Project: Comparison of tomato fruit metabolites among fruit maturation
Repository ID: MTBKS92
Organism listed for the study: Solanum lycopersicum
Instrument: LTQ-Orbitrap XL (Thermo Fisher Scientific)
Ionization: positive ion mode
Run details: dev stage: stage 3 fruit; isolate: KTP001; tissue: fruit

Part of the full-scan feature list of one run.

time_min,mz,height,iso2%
13.13,412.218,1.3e5,-
13.13,578.289,4.4e4,-
13.19,326.984,4.5e4,-
13.19,506.223,3.5e4,-
13.26,199.158,5.3e4,-
13.29,474.176,2.0e5,-
13.29,492.186,1.2e5,-
13.29,371.316,7.1e4,-
13.29,199.156,5.9e4,-
13.29,434.202,4.4e4,-
13.32,432.280,5.4e4,-
13.32,443.297,4.7e4,-
13.35,327.006,5.5e4,-
13.35,378.045,3.6e4,-
13.41,465.281,8.6e4,-
13.41,153.127,6.1e4,-
13.41,326.207,5.2e4,-
13.41,437.202,3.6e4,-
13.44,419.191,5.5e4,-
13.47,199.161,7.1e4,-
13.47,459.216,5.9e4,-
13.47,578.163,5.3e4,-
13.47,578.309,3.8e4,-
13.50,327.001,5.1e4,-
13.53,285.158,4.7e4,-
13.56,582.276,3.6e4,-
13.60,330.133,5.2e4,-
13.60,577.979,3.5e4,-
13.63,199.163,4.2e4,-
13.66,368.155,1.4e5,-
13.66,337.092,4.4e4,-
13.69,249.060,3.5e4,-
13.78,648.271,1.9e5,-
13.81,436.342,6.1e4,-
13.81,332.207,5.3e4,-
13.81,235.184,5.0e4,-
13.81,235.175,3.6e4,-
13.87,577.853,3.7e4,-
13.87,578.005,3.6e4,-
13.90,107.070,3.6e4,-
13.90,577.833,3.5e4,-
13.93,135.117,1.4e5,-
13.93,153.127,1.1e5,-
13.93,199.163,5.5e4,-
13.93,333.191,5.4e4,-
13.93,577.898,3.8e4,-
13.96,304.175,5.6e4,-
13.96,107.086,5.3e4,-
13.96,473.202,5.1e4,-
13.96,315.180,4.8e4,-
13.96,404.228,4.2e4,-
13.96,350.217,4.1e4,-
13.99,387.201,1.5e5,-
13.99,225.148,9.5e4,-
13.99,578.261,4.4e4,-
13.99,492.186,4.3e4,-
13.99,408.259,3.7e4,-
14.03,207.138,6.0e4,-
14.06,199.167,5.5e4,-
14.09,207.102,7.0e4,-
14.12,422.202,2.9e5,-
14.12,243.123,2.0e5,-
14.12,225.112,1.0e5,-
14.12,327.017,6.1e4,-
14.12,199.182,4.3e4,-
14.15,430.255,1.8e5,-
14.15,285.158,5.9e4,-
14.18,369.118,7.0e4,-
14.18,177.055,4.9e4,-
14.18,445.134,4.0e4,-
14.18,578.245,3.7e4,-
14.21,199.180,6.5e4,-
14.21,235.176,3.8e4,-
14.27,204.105,8.1e4,-
14.27,700.281,7.0e4,-
14.27,605.238,5.1e4,-
14.27,260.186,3.9e4,-
14.27,384.223,3.8e4,-
14.27,577.952,3.5e4,-
14.30,682.255,3.0e5,7
14.30,473.202,4.7e4,-
14.30,189.127,3.9e4,-
14.30,327.005,3.9e4,-
14.33,354.176,3.6e4,-
14.36,582.276,9.1e4,-
14.36,327.022,5.7e4,-
14.40,473.213,2.0e5,-
14.40,456.186,1.7e5,-
14.40,629.256,5.2e4,-
14.43,327.027,4.1e4,-
14.46,294.191,3.6e4,-
14.49,302.232,4.9e4,-
14.49,470.159,3.5e4,-
14.52,550.213,8.7e4,-
14.52,199.165,7.0e4,-
14.52,327.013,6.7e4,-
14.52,476.306,5.2e4,-
14.52,578.169,3.9e4,-
14.55,479.202,5.2e4,-
14.61,578.104,3.6e4,-
14.64,199.160,5.9e4,-
14.64,578.032,3.7e4,-
14.66,199.162,5.9e4,-
14.66,291.091,5.4e4,-
14.69,313.079,5.9e4,-
14.69,336.155,5.6e4,-
14.69,578.085,3.8e4,-
14.69,292.095,3.8e4,-
14.69,578.019,3.8e4,-
14.69,193.525,3.6e4,-
14.72,245.092,2.4e5,-
14.72,308.124,1.4e5,-
14.72,581.188,8.7e4,-
14.72,130.065,8.1e4,-
14.72,247.108,4.0e4,-
14.72,235.185,3.7e4,-
14.72,345.017,3.7e4,-
14.75,327.006,6.1e4,-
14.75,190.051,3.5e4,-
14.77,447.222,3.7e4,-
14.80,338.196,6.2e4,-
14.80,190.066,3.6e4,-
14.80,190.068,3.4e4,-
14.83,327.017,6.4e4,-
14.83,369.118,5.6e4,-
14.83,577.906,3.7e4,-
14.83,577.881,3.7e4,-
14.83,577.949,3.5e4,-
14.85,177.055,3.8e4,-
14.85,577.974,3.8e4,-
14.88,578.115,3.5e4,-
14.91,163.133,1.5e5,-
14.91,578.233,4.6e4,-
14.91,578.096,4.1e4,-
14.93,361.149,3.0e5,-
14.93,199.096,2.7e5,-
14.93,214.180,2.5e5,-
14.93,455.191,2.5e5,-
14.93,465.281,1.6e5,-
14.93,378.176,1.6e5,-
14.93,296.197,1.5e5,-
14.93,181.086,1.1e5,-
14.93,249.060,6.8e4,-
14.93,199.166,6.5e4,-
14.93,163.075,6.2e4,-
14.93,660.271,5.8e4,-
14.93,327.009,5.4e4,-
14.93,343.139,5.0e4,-
14.93,303.090,4.6e4,-
14.93,419.170,4.5e4,-
14.93,495.184,3.5e4,-
14.93,518.259,3.4e4,-
14.97,437.181,8.4e4,-
14.97,527.121,4.3e4,-
14.97,578.011,3.8e4,-
15.00,455.249,4.3e4,-
15.00,578.220,4.0e4,-
15.00,475.212,4.0e4,-
15.00,472.275,3.5e4,-
15.02,442.205,4.6e4,-
15.06,199.169,6.5e4,-
15.09,399.140,9.4e4,-
15.12,484.200,6.2e4,-
15.12,578.393,4.1e4,-
15.12,578.378,3.9e4,-
15.18,207.138,1.2e5,-
15.18,313.122,4.7e4,-
15.18,443.185,4.0e4,-
15.24,212.164,6.9e4,-
15.24,364.233,4.9e4,-
15.27,578.206,4.1e4,-
15.27,338.196,3.7e4,-
15.30,320.186,9.2e4,-
15.33,250.191,1.0e5,-
15.33,414.233,6.2e4,-
15.33,268.206,4.2e4,-
15.35,199.163,6.2e4,-
15.35,167.107,5.6e4,-
15.35,578.076,4.1e4,-
15.35,578.021,3.6e4,-
15.38,348.274,7.8e4,-
15.38,241.143,4.7e4,-
15.41,378.176,1.1e5,-
15.41,296.197,7.4e4,-
15.41,346.259,3.5e4,-
15.44,364.197,5.5e4,-
15.44,465.103,4.6e4,-
15.47,354.176,2.9e5,-
15.47,303.050,1.9e5,-
15.47,319.139,6.5e4,-
15.47,199.166,5.6e4,-
15.47,185.117,5.3e4,-
15.47,288.181,4.4e4,-
15.50,199.168,4.6e4,-
15.53,394.095,1.5e5,-
15.53,273.076,1.2e5,-
15.53,231.050,3.8e4,-
15.53,433.170,3.4e4,-
15.56,311.112,8.5e4,-
15.56,327.028,4.4e4,-
15.59,149.060,7.1e4,-
15.59,245.138,6.6e4,-
15.62,201.112,8.8e4,-
15.62,380.191,8.8e4,-
15.62,327.018,4.6e4,-
15.65,351.715,7.6e4,-
15.65,520.333,4.2e4,-
15.68,314.139,6.5e4,-
15.68,577.939,3.7e4,-
15.68,371.206,3.4e4,-
15.71,182.985,1.0e5,-
15.71,533.259,7.8e4,-
15.71,235.176,3.6e4,-
15.74,352.233,5.2e4,-
15.74,578.069,3.8e4,-
15.77,199.165,6.1e4,-
15.84,578.134,3.6e4,-
15.93,102.093,3.5e4,-
15.96,414.233,3.7e4,-
15.98,577.997,3.4e4,-
16.01,638.265,1.8e5,-
16.01,289.165,4.2e4,-
16.01,240.159,4.0e4,-
16.01,457.155,3.6e4,-
16.04,380.191,4.0e4,-
16.07,577.972,4.4e4,-
16.07,190.052,3.8e4,-
16.07,190.072,3.5e4,-
16.09,268.197,1.1e5,-
16.09,269.199,1.1e5,-
16.09,327.031,5.9e4,-
16.09,268.214,4.0e4,-
16.09,268.190,3.8e4,-
16.09,190.065,3.6e4,-
16.09,190.049,3.5e4,-
16.12,468.205,1.3e5,-
16.15,400.244,2.3e5,-
16.15,265.143,2.0e5,-
16.15,199.167,6.5e4,-
16.15,327.015,6.5e4,-
16.15,444.223,4.7e4,-
16.15,578.089,4.5e4,-
16.15,430.171,4.1e4,-
16.15,578.146,4.0e4,-
16.15,268.216,3.8e4,-
16.15,268.187,3.8e4,-
16.15,268.191,3.6e4,-
16.15,190.045,3.5e4,-
16.15,190.060,3.4e4,-
16.20,506.223,2.3e5,-
16.20,325.113,6.5e4,-
16.20,327.025,4.4e4,-
16.20,577.984,3.6e4,-
16.22,689.335,8.4e4,-
16.22,577.962,3.9e4,-
16.30,327.039,4.9e4,-
16.30,577.715,3.5e4,-
16.33,597.181,1.1e5,-
16.33,303.090,6.3e4,-
16.33,435.129,6.2e4,-
16.36,446.181,4.7e4,-
16.36,509.177,3.9e4,-
16.36,148.638,3.8e4,-
16.36,578.066,3.4e4,-
16.39,199.167,6.2e4,-
16.39,235.176,5.8e4,-
16.45,578.012,3.9e4,-
16.52,302.233,3.5e4,-
16.54,533.259,1.6e5,-
16.54,371.206,7.5e4,-
16.54,327.053,5.5e4,-
16.54,627.383,3.4e4,-
16.58,235.175,4.5e4,-
16.58,209.154,3.6e4,-
16.61,348.186,5.5e4,-
16.61,273.076,4.5e4,-
16.64,303.050,1.9e5,-
16.64,199.170,6.8e4,-
16.64,465.103,6.1e4,-
16.64,327.048,4.9e4,-
16.64,564.359,3.4e4,-
16.64,577.760,3.4e4,-
16.67,535.275,6.5e4,-
16.67,373.222,3.9e4,-
16.70,578.001,3.9e4,-
16.70,577.953,3.6e4,-
16.76,304.248,2.0e5,-
16.76,199.172,6.2e4,-
16.76,327.030,4.4e4,-
16.76,577.929,3.6e4,-
16.81,400.230,4.3e4,-
16.81,248.186,4.1e4,-
16.84,235.185,8.7e4,-
16.84,434.238,8.4e4,-
16.84,272.186,8.3e4,-
16.84,606.239,3.7e4,-
16.87,323.076,5.7e4,-
16.89,400.234,4.5e4,-
16.92,199.174,4.7e4,-
16.95,611.161,2.2e5,-
16.95,127.039,1.8e5,-
16.95,538.228,7.3e4,-
16.95,578.043,5.4e4,-
16.95,449.108,4.1e4,-
16.95,190.063,3.6e4,-
16.95,597.182,3.5e4,-
16.97,287.055,1.4e5,-
16.97,578.163,4.8e4,-
17.00,446.181,1.4e5,-
17.00,284.128,1.2e5,-
17.00,199.180,7.9e4,-
17.00,199.169,6.2e4,-
17.00,238.191,5.8e4,-
17.00,327.048,5.6e4,-
17.00,246.170,4.6e4,-
17.00,578.272,4.0e4,-
17.03,315.134,6.0e4,-
17.03,578.194,4.3e4,-
17.03,362.217,3.8e4,-
17.06,436.218,1.0e5,-
17.06,327.031,5.5e4,-
17.06,578.297,4.0e4,-
17.06,235.175,3.7e4,-
17.09,462.176,8.9e4,-
17.09,662.287,4.1e4,-
17.09,183.078,4.1e4,-
17.12,199.172,5.9e4,-
17.12,401.180,3.5e4,-
17.15,466.192,6.4e4,-
17.15,578.146,3.9e4,-
17.19,388.160,1.3e5,-
17.19,580.160,6.3e4,-
17.19,317.066,4.9e4,-
17.22,641.171,7.1e4,-
17.22,503.249,5.8e4,-
17.22,327.044,5.7e4,-
17.22,110.060,4.4e4,-
17.22,235.186,3.8e4,-
17.25,102.055,1.8e5,-
17.28,199.174,6.2e4,-
17.31,772.448,1.1e5,-
17.31,623.315,8.4e4,-
17.31,295.102,4.6e4,-
17.31,578.080,3.8e4,-
17.34,187.126,4.7e4,-
17.34,577.976,3.6e4,-
17.37,473.202,1.4e5,-
17.37,207.138,6.0e4,-
17.37,607.265,5.5e4,-
17.37,455.191,3.7e4,-
17.37,316.212,3.5e4,-
17.40,490.228,6.5e4,-
17.40,137.096,4.9e4,-
17.40,578.036,4.3e4,-
17.40,578.136,3.8e4,-
17.43,207.159,1.4e5,-
17.43,252.217,4.5e4,-
17.46,694.292,3.6e4,-
17.49,476.191,1.5e5,-
17.52,599.197,1.6e5,-
17.55,325.057,6.6e4,-
17.55,327.049,3.6e4,-
17.58,272.186,2.6e5,-
17.58,327.037,6.0e4,-
17.58,333.044,5.4e4,-
17.58,633.143,4.9e4,-
17.58,611.146,4.9e4,-
17.58,611.178,4.4e4,-
17.58,665.081,3.8e4,-
17.58,517.275,3.6e4,-
17.58,371.206,3.6e4,-
17.60,436.218,1.1e5,-
17.60,449.108,7.4e4,-
17.60,338.196,5.9e4,-
17.63,578.124,5.7e4,-
17.63,261.112,3.6e4,-
17.66,724.266,8.8e4,-
17.66,602.244,7.1e4,-
17.66,267.159,4.0e4,-
17.69,500.249,4.2e4,-
17.75,578.009,4.5e4,-
17.78,199.176,6.8e4,-
17.78,327.022,4.7e4,-
17.78,578.028,4.0e4,-
17.78,578.147,3.9e4,-
17.78,578.070,3.5e4,-
17.85,641.171,9.3e4,-
17.85,317.066,7.5e4,-
17.88,327.048,5.1e4,-
17.91,141.959,1.4e5,-
17.91,306.191,4.7e4,-
17.91,327.044,4.6e4,-
17.91,577.950,4.1e4,-
17.94,476.191,1.5e5,-
17.94,314.139,1.0e5,-
17.94,238.191,5.6e4,-
17.94,818.412,3.5e4,-
17.97,235.176,4.1e4,-
18.03,727.208,2.2e5,-
18.03,595.166,5.7e4,-
